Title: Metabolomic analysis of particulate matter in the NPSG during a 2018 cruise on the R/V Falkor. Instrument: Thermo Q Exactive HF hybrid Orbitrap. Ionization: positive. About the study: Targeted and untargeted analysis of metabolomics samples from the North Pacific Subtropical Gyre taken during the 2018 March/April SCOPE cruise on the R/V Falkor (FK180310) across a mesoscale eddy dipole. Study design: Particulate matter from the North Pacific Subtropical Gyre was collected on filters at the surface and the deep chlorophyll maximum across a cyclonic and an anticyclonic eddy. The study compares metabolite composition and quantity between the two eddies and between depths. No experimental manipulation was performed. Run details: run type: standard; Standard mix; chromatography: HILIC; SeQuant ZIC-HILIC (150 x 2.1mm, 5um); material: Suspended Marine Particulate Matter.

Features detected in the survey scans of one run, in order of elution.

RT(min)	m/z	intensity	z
12.18	186.113	4.7e4	-
12.18	119.069	3.5e4	-
12.19	183.032	1.1e5	-
12.19	336.115	7.7e4	-
12.19	259.008	3.8e4	-
12.19	192.138	3.8e4	-
12.22	177.051	3.9e4	-
12.24	649.883	4.8e4	-
12.24	626.910	4.4e4	-
12.24	211.097	4.1e4	-
12.24	277.199	3.8e4	-
12.24	152.107	3.8e4	-
12.24	138.103	3.3e4	-
12.25	135.081	5.1e4	-
12.25	278.212	4.3e4	-
12.25	283.154	3.8e4	-
12.25	313.143	3.7e4	-
12.27	212.128	5.5e4	-
12.27	112.087	5.2e4	-
12.27	223.133	4.3e4	-
12.27	396.005	3.9e4	-
12.27	218.139	3.9e4	-
12.27	120.973	3.1e4	-
12.28	134.118	5.3e4	-
12.28	239.128	5.1e4	-
12.28	167.154	3.9e4	-
12.28	253.180	3.5e4	-
12.28	88.051	3.4e4	-
12.28	172.116	3.2e4	-
12.30	285.170	3.6e4	-
12.30	163.526	3.2e4	-
12.31	232.984	9.9e4	-
12.31	140.082	8.0e4	-
12.31	263.036	6.0e4	-
12.31	544.939	5.8e4	-
12.31	288.180	5.2e4	-
12.31	137.984	4.9e4	-
12.31	93.041	4.8e4	-
12.31	324.202	4.6e4	-
12.31	272.010	4.1e4	-
